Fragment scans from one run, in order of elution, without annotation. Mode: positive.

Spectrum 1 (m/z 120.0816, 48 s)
| mz | rel_int (%) |
| :-: | :-: |
| 120.0805 | 100 |
| 120.2046 | 5 |

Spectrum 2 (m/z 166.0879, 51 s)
| mz | rel_int (%) |
| :-: | :-: |
| 120.0806 | 100 |
| 121.0838 | 7 |
| 149.0605 | 4 |
| 166.0869 | 81 |

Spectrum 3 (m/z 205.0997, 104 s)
| mz | rel_int (%) |
| :-: | :-: |
| 118.0662 | 6 |
| 132.0791 | 5 |
| 146.0603 | 12 |
| 159.0932 | 6 |
| 164.9952 | 5 |
| 169.0831 | 3 |
| 170.0499 | 5 |
| 171.1027 | 6 |
| 188.0696 | 100 |
| 189.0755 | 15 |

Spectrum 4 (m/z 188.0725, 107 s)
| mz | rel_int (%) |
| :-: | :-: |
| 118.0518 | 7 |
| 146.0606 | 21 |
| 147.0630 | 11 |
| 160.0807 | 10 |
| 169.0854 | 14 |
| 170.0578 | 4 |
| 188.0689 | 100 |

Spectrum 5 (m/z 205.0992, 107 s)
| mz | rel_int (%) |
| :-: | :-: |
| 146.0609 | 14 |
| 153.0888 | 3 |
| 159.0939 | 8 |
| 160.0872 | 5 |
| 163.0062 | 4 |
| 188.0711 | 100 |
| 189.0758 | 19 |
| 205.0971 | 18 |

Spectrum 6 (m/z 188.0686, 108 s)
| mz | rel_int (%) |
| :-: | :-: |
| 132.0766 | 9 |
| 146.0596 | 21 |
| 159.0060 | 6 |
| 169.9776 | 5 |
| 181.9580 | 7 |
| 188.0717 | 100 |

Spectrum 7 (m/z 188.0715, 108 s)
| mz | rel_int (%) |
| :-: | :-: |
| 91.0600 | 10 |
| 142.1241 | 7 |
| 144.0804 | 8 |
| 146.0615 | 11 |
| 163.9383 | 7 |
| 188.0684 | 100 |

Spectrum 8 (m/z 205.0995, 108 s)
| mz | rel_int (%) |
| :-: | :-: |
| 144.0818 | 7 |
| 146.0528 | 4 |
| 159.0959 | 5 |
| 171.0590 | 6 |
| 172.0453 | 6 |
| 188.0705 | 100 |
| 189.0713 | 15 |
| 205.0985 | 20 |

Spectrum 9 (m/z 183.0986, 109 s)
| mz | rel_int (%) |
| :-: | :-: |
| 159.9674 | 27 |
| 177.9827 | 9 |
| 183.1016 | 100 |

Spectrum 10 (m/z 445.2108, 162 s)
| mz | rel_int (%) |
| :-: | :-: |
| 175.0742 | 10 |
| 193.0854 | 11 |
| 223.1364 | 5 |
| 235.1297 | 12 |
| 247.1377 | 10 |
| 265.1437 | 100 |
| 266.1436 | 16 |
| 310.1154 | 6 |
| 310.1853 | 6 |
| 377.0012 | 5 |

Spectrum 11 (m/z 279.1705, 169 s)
| mz | rel_int (%) |
| :-: | :-: |
| 109.1010 | 15 |
| 120.0820 | 44 |
| 121.0941 | 22 |
| 133.0506 | 16 |
| 151.1134 | 17 |
| 178.0430 | 11 |
| 186.0854 | 12 |
| 219.1130 | 14 |
| 263.1291 | 18 |
| 279.1739 | 100 |

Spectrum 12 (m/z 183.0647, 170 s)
| mz | rel_int (%) |
| :-: | :-: |
| 95.0458 | 14 |
| 97.9663 | 9 |
| 124.0463 | 11 |
| 125.0598 | 11 |
| 131.9736 | 11 |
| 155.0736 | 42 |
| 159.9634 | 21 |
| 170.0551 | 10 |
| 179.0002 | 13 |
| 183.0667 | 100 |

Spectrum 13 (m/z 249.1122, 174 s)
| mz | rel_int (%) |
| :-: | :-: |
| 113.0913 | 16 |
| 159.0798 | 18 |
| 171.0998 | 12 |
| 179.0026 | 21 |
| 198.9623 | 8 |
| 217.0889 | 17 |
| 221.0721 | 9 |
| 221.1250 | 17 |
| 231.1013 | 19 |
| 249.1160 | 100 |

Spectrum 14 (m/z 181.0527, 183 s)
| mz | rel_int (%) |
| :-: | :-: |
| 85.0311 | 10 |
| 93.0325 | 5 |
| 138.0303 | 10 |
| 139.9209 | 9 |
| 149.9833 | 7 |
| 155.1084 | 9 |
| 181.0495 | 100 |

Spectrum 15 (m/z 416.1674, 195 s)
| mz | rel_int (%) |
| :-: | :-: |
| 167.0716 | 26 |
| 173.0619 | 17 |
| 205.0890 | 46 |
| 207.0941 | 47 |
| 223.0887 | 14 |
| 235.0974 | 16 |
| 243.0609 | 19 |
| 247.1265 | 55 |
| 286.0743 | 15 |
| 416.1624 | 100 |

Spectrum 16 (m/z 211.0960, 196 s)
| mz | rel_int (%) |
| :-: | :-: |
| 135.0815 | 8 |
| 167.1060 | 9 |
| 193.1531 | 15 |
| 211.0933 | 100 |

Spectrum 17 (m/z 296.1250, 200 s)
| mz | rel_int (%) |
| :-: | :-: |
| 121.0357 | 30 |
| 193.9344 | 36 |
| 210.0378 | 100 |
| 211.0393 | 70 |
| 221.1130 | 100 |
| 221.1659 | 35 |
| 239.2359 | 35 |
| 253.0807 | 75 |
| 279.0923 | 45 |
| 288.0766 | 35 |

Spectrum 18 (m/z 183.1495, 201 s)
| mz | rel_int (%) |
| :-: | :-: |
| 97.9726 | 7 |
| 97.9896 | 7 |
| 137.9755 | 4 |
| 139.0762 | 9 |
| 156.1407 | 92 |
| 157.1413 | 16 |
| 159.9704 | 5 |
| 165.0901 | 5 |
| 167.1043 | 5 |
| 183.1508 | 100 |

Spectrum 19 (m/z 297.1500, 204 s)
| mz | rel_int (%) |
| :-: | :-: |
| 177.0932 | 21 |
| 212.0780 | 13 |
| 213.1280 | 17 |
| 220.0798 | 14 |
| 237.0909 | 27 |
| 238.0917 | 14 |
| 262.1503 | 15 |
| 279.1374 | 100 |
| 295.1971 | 17 |
| 297.1513 | 61 |

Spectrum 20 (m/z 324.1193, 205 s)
| mz | rel_int (%) |
| :-: | :-: |
| 201.0402 | 7 |
| 210.0334 | 4 |
| 212.0344 | 12 |
| 289.1727 | 14 |
| 291.1587 | 7 |
| 305.0726 | 9 |
| 309.2204 | 16 |
| 322.1839 | 12 |
| 324.1188 | 100 |

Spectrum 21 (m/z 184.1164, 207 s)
| mz | rel_int (%) |
| :-: | :-: |
| 117.9800 | 13 |
| 156.1383 | 14 |
| 157.1347 | 15 |
| 159.8559 | 11 |
| 160.9696 | 17 |
| 161.0993 | 76 |
| 162.0977 | 12 |
| 165.0893 | 16 |
| 179.1087 | 53 |
| 184.1152 | 100 |

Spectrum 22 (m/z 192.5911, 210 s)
| mz | rel_int (%) |
| :-: | :-: |
| 113.1048 | 100 |
| 121.0382 | 23 |
| 161.5684 | 78 |
| 162.0728 | 25 |

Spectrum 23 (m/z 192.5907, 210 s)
| mz | rel_int (%) |
| :-: | :-: |
| 84.0798 | 12 |
| 113.1086 | 15 |
| 162.0767 | 100 |
| 183.0311 | 7 |
| 183.8028 | 10 |

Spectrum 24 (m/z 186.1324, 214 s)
| mz | rel_int (%) |
| :-: | :-: |
| 99.0672 | 10 |
| 121.1065 | 10 |
| 127.1001 | 11 |
| 134.1091 | 12 |
| 145.1055 | 13 |
| 163.1138 | 100 |
| 164.1156 | 14 |
| 181.1255 | 27 |
| 181.9437 | 8 |
| 186.1319 | 21 |

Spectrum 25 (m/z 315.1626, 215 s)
| mz | rel_int (%) |
| :-: | :-: |
| 108.0506 | 9 |
| 199.0758 | 7 |
| 211.0798 | 31 |
| 229.0817 | 10 |
| 232.0776 | 7 |
| 237.0858 | 8 |
| 255.0904 | 11 |
| 279.1389 | 100 |
| 297.1544 | 12 |
| 299.2602 | 7 |

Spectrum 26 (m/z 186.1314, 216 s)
| mz | rel_int (%) |
| :-: | :-: |
| 127.0928 | 10 |
| 136.9545 | 10 |
| 145.1075 | 11 |
| 150.9796 | 9 |
| 161.9975 | 16 |
| 163.0349 | 10 |
| 163.1146 | 79 |
| 181.1270 | 35 |
| 182.1279 | 9 |
| 186.1291 | 100 |

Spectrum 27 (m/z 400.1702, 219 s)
| mz | rel_int (%) |
| :-: | :-: |
| 210.0380 | 42 |
| 219.0914 | 12 |
| 221.1034 | 12 |
| 227.0630 | 12 |
| 239.0676 | 15 |
| 247.1212 | 13 |
| 263.0898 | 13 |
| 279.0993 | 36 |
| 280.1000 | 13 |
| 400.1724 | 100 |

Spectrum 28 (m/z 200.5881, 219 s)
| mz | rel_int (%) |
| :-: | :-: |
| 113.1058 | 28 |
| 163.1466 | 15 |
| 170.0761 | 18 |
| 172.1039 | 20 |
| 178.0642 | 75 |
| 179.0759 | 20 |
| 196.0751 | 100 |
| 196.1034 | 16 |
| 198.0371 | 37 |
| 199.0426 | 44 |

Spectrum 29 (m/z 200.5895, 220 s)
| mz | rel_int (%) |
| :-: | :-: |
| 99.0899 | 40 |
| 113.1078 | 42 |
| 156.8307 | 20 |
| 161.1045 | 19 |
| 183.0243 | 26 |
| 185.1524 | 20 |
| 194.0918 | 20 |
| 196.0780 | 100 |
| 198.0356 | 74 |
| 199.0350 | 24 |

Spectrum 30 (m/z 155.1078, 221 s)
| mz | rel_int (%) |
| :-: | :-: |
| 95.0841 | 51 |
| 109.1046 | 11 |
| 119.0864 | 26 |
| 137.1011 | 17 |
| 155.1109 | 100 |

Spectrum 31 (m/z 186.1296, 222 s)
| mz | rel_int (%) |
| :-: | :-: |
| 107.0509 | 15 |
| 110.0686 | 21 |
| 120.9805 | 16 |
| 127.0899 | 12 |
| 145.0875 | 14 |
| 163.0812 | 14 |
| 163.1124 | 87 |
| 164.1202 | 26 |
| 181.1229 | 60 |
| 186.1293 | 100 |

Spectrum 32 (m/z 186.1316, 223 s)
| mz | rel_int (%) |
| :-: | :-: |
| 85.1004 | 13 |
| 97.9878 | 15 |
| 145.1050 | 29 |
| 163.1147 | 100 |
| 164.1230 | 5 |
| 169.0533 | 10 |
| 181.1262 | 55 |
| 186.1320 | 76 |

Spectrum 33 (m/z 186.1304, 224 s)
| mz | rel_int (%) |
| :-: | :-: |
| 123.0843 | 11 |
| 145.1005 | 7 |
| 162.1093 | 5 |
| 163.1177 | 100 |
| 164.1206 | 7 |
| 177.0144 | 6 |
| 179.1103 | 12 |
| 181.1293 | 24 |
| 182.1304 | 12 |
| 186.1300 | 83 |

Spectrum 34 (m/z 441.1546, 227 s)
| mz | rel_int (%) |
| :-: | :-: |
| 263.0913 | 10 |
| 272.1949 | 8 |
| 275.0244 | 13 |
| 290.9192 | 11 |
| 295.2029 | 7 |
| 298.0262 | 7 |
| 311.1478 | 9 |
| 319.1600 | 9 |
| 439.2670 | 13 |
| 441.1583 | 100 |

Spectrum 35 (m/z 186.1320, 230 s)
| mz | rel_int (%) |
| :-: | :-: |
| 121.0690 | 9 |
| 127.0942 | 8 |
| 142.1600 | 9 |
| 143.9980 | 9 |
| 146.1174 | 11 |
| 163.1148 | 100 |
| 164.1172 | 8 |
| 181.1266 | 21 |
| 181.9556 | 12 |
| 186.1303 | 55 |

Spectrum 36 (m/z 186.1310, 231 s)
| mz | rel_int (%) |
| :-: | :-: |
| 93.0374 | 6 |
| 140.1138 | 6 |
| 145.1028 | 23 |
| 163.1148 | 71 |
| 165.1285 | 6 |
| 166.1190 | 4 |
| 181.0528 | 3 |
| 181.1223 | 27 |
| 182.1279 | 6 |
| 186.1316 | 100 |

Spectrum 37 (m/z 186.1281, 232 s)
| mz | rel_int (%) |
| :-: | :-: |
| 127.0946 | 18 |
| 145.1094 | 19 |
| 163.1147 | 96 |
| 164.1196 | 12 |
| 172.9797 | 4 |
| 181.1291 | 63 |
| 181.9436 | 9 |
| 186.1312 | 100 |

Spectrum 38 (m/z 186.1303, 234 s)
| mz | rel_int (%) |
| :-: | :-: |
| 93.0372 | 11 |
| 125.0658 | 7 |
| 130.0578 | 9 |
| 144.9128 | 7 |
| 145.1049 | 10 |
| 163.1147 | 91 |
| 164.1167 | 22 |
| 169.1179 | 6 |
| 181.1238 | 25 |
| 186.1306 | 100 |

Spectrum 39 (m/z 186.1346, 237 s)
| mz | rel_int (%) |
| :-: | :-: |
| 93.0372 | 11 |
| 121.0675 | 6 |
| 127.0917 | 5 |
| 145.1038 | 10 |
| 162.0116 | 6 |
| 163.1140 | 100 |
| 164.1152 | 14 |
| 177.0234 | 4 |
| 181.1271 | 38 |
| 186.1316 | 68 |

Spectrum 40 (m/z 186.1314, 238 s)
| mz | rel_int (%) |
| :-: | :-: |
| 99.0630 | 7 |
| 115.0548 | 6 |
| 145.1062 | 7 |
| 163.1147 | 100 |
| 167.1120 | 7 |
| 174.9836 | 6 |
| 181.0310 | 5 |
| 181.1279 | 12 |
| 181.9543 | 8 |
| 186.1306 | 88 |

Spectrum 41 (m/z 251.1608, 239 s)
| mz | rel_int (%) |
| :-: | :-: |
| 175.0851 | 3 |
| 187.1151 | 12 |
| 221.1975 | 11 |
| 251.1585 | 100 |

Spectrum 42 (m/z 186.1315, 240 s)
| mz | rel_int (%) |
| :-: | :-: |
| 79.0212 | 5 |
| 95.0169 | 14 |
| 107.0552 | 7 |
| 109.0993 | 7 |
| 145.1124 | 7 |
| 163.1167 | 100 |
| 164.0810 | 9 |
| 164.1156 | 17 |
| 181.1257 | 29 |
| 186.1309 | 98 |

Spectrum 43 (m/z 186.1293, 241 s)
| mz | rel_int (%) |
| :-: | :-: |
| 103.0611 | 5 |
| 104.0570 | 4 |
| 114.9740 | 5 |
| 127.0961 | 5 |
| 145.1048 | 11 |
| 163.1154 | 100 |
| 164.1223 | 16 |
| 165.1075 | 4 |
| 181.1252 | 18 |
| 186.1330 | 62 |

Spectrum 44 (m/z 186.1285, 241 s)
| mz | rel_int (%) |
| :-: | :-: |
| 111.0782 | 8 |
| 118.0384 | 7 |
| 121.0724 | 6 |
| 127.0918 | 7 |
| 145.1019 | 22 |
| 163.1143 | 100 |
| 164.1155 | 10 |
| 180.1479 | 7 |
| 181.1240 | 52 |
| 186.1313 | 89 |

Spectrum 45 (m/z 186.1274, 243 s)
| mz | rel_int (%) |
| :-: | :-: |
| 79.0216 | 6 |
| 89.0406 | 5 |
| 99.0286 | 5 |
| 109.1015 | 5 |
| 127.0940 | 11 |
| 145.1023 | 8 |
| 163.1132 | 100 |
| 164.1193 | 14 |
| 181.1239 | 18 |
| 182.1172 | 5 |

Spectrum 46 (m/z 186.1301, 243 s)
| mz | rel_int (%) |
| :-: | :-: |
| 75.0241 | 5 |
| 97.0306 | 6 |
| 127.0944 | 13 |
| 128.0951 | 4 |
| 145.1054 | 13 |
| 157.1347 | 4 |
| 163.1151 | 100 |
| 164.1153 | 21 |
| 181.1285 | 16 |
| 186.1313 | 67 |

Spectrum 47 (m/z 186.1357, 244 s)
| mz | rel_int (%) |
| :-: | :-: |
| 77.0070 | 7 |
| 120.0466 | 6 |
| 121.0713 | 5 |
| 127.0964 | 12 |
| 128.0915 | 7 |
| 145.1125 | 7 |
| 146.1034 | 5 |
| 163.1150 | 100 |
| 164.1183 | 20 |
| 181.1242 | 39 |

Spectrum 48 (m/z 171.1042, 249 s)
| mz | rel_int (%) |
| :-: | :-: |
| 99.0122 | 16 |
| 99.0457 | 18 |
| 105.0751 | 21 |
| 107.0866 | 34 |
| 111.0491 | 19 |
| 115.0458 | 4 |
| 135.0739 | 18 |
| 143.1033 | 9 |
| 171.1021 | 100 |

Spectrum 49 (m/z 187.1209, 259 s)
| mz | rel_int (%) |
| :-: | :-: |
| 142.0959 | 17 |
| 145.1086 | 17 |
| 163.1131 | 43 |
| 165.0222 | 15 |
| 181.1273 | 23 |
| 187.1225 | 100 |

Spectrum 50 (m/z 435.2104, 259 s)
| mz | rel_int (%) |
| :-: | :-: |
| 209.0887 | 33 |
| 223.1156 | 36 |
| 311.1664 | 48 |
| 312.1859 | 36 |
| 321.1469 | 57 |
| 339.1617 | 78 |
| 340.1605 | 49 |
| 357.1741 | 40 |
| 397.2024 | 68 |
| 415.2094 | 100 |

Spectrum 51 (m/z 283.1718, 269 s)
| mz | rel_int (%) |
| :-: | :-: |
| 96.9202 | 4 |
| 107.0489 | 100 |
| 108.0507 | 16 |
| 111.0396 | 14 |
| 133.0660 | 14 |
| 147.0770 | 16 |
| 189.1251 | 49 |
| 190.1237 | 11 |

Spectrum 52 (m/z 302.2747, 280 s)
| mz | rel_int (%) |
| :-: | :-: |
| 95.0813 | 14 |
| 165.0896 | 11 |
| 173.1457 | 11 |
| 214.9943 | 10 |
| 237.2506 | 12 |
| 264.2307 | 24 |
| 266.2500 | 100 |
| 267.2495 | 23 |
| 284.1644 | 10 |
| 284.2531 | 44 |

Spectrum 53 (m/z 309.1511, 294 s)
| mz | rel_int (%) |
| :-: | :-: |
| 137.0597 | 15 |
| 160.0503 | 13 |
| 163.0759 | 27 |
| 172.0891 | 14 |
| 178.0810 | 12 |
| 179.0814 | 14 |
| 225.0919 | 16 |
| 235.0726 | 25 |
| 236.0861 | 23 |
| 309.1475 | 100 |

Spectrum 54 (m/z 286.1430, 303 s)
| mz | rel_int (%) |
| :-: | :-: |
| 86.1010 | 4 |
| 170.1219 | 27 |
| 173.0544 | 21 |
| 191.1079 | 14 |
| 194.0363 | 16 |
| 201.0571 | 83 |
| 242.1710 | 5 |
| 286.1461 | 100 |

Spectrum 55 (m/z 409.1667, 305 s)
| mz | rel_int (%) |
| :-: | :-: |
| 85.0621 | 7 |
| 121.0389 | 5 |
| 122.0448 | 5 |
| 163.0733 | 8 |
| 229.0594 | 7 |
| 250.1545 | 5 |
| 289.0978 | 6 |
| 345.1599 | 6 |
| 407.2415 | 7 |
| 409.1658 | 100 |

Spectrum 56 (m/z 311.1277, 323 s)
| mz | rel_int (%) |
| :-: | :-: |
| 95.0865 | 15 |
| 99.0477 | 11 |
| 151.0725 | 10 |
| 191.1743 | 12 |
| 195.1102 | 13 |
| 247.2107 | 17 |
| 254.1357 | 13 |
| 264.8802 | 9 |
| 280.9907 | 14 |
| 311.1275 | 100 |

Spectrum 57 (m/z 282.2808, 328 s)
| mz | rel_int (%) |
| :-: | :-: |
| 99.0753 | 5 |
| 187.0600 | 14 |
| 210.0631 | 3 |
| 262.2154 | 14 |
| 265.2544 | 15 |
| 282.2830 | 100 |

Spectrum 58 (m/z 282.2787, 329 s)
| mz | rel_int (%) |
| :-: | :-: |
| 95.0878 | 16 |
| 125.0982 | 14 |
| 127.0139 | 12 |
| 179.0344 | 12 |
| 185.0024 | 13 |
| 237.2217 | 11 |
| 261.0454 | 11 |
| 265.2690 | 9 |
| 266.1770 | 9 |
| 282.2816 | 100 |

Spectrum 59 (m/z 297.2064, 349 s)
| mz | rel_int (%) |
| :-: | :-: |
| 139.0708 | 19 |
| 169.1567 | 16 |
| 197.0473 | 10 |
| 233.1926 | 9 |
| 237.1499 | 12 |
| 251.0330 | 11 |
| 261.2232 | 16 |
| 280.2306 | 26 |
| 295.1613 | 9 |
| 297.2064 | 100 |

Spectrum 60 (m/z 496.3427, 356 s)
| mz | rel_int (%) |
| :-: | :-: |
| 93.0707 | 16 |
| 104.1050 | 15 |
| 122.1112 | 17 |
| 184.0730 | 68 |
| 311.2277 | 12 |
| 314.2676 | 14 |
| 393.2185 | 15 |
| 478.3198 | 12 |
| 481.2927 | 12 |
| 496.3442 | 100 |

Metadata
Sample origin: Homo sapiens
Instrument: maXis
Preparation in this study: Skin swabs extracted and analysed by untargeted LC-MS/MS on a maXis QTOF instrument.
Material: skin swab
Clinical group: psoriasis
Project: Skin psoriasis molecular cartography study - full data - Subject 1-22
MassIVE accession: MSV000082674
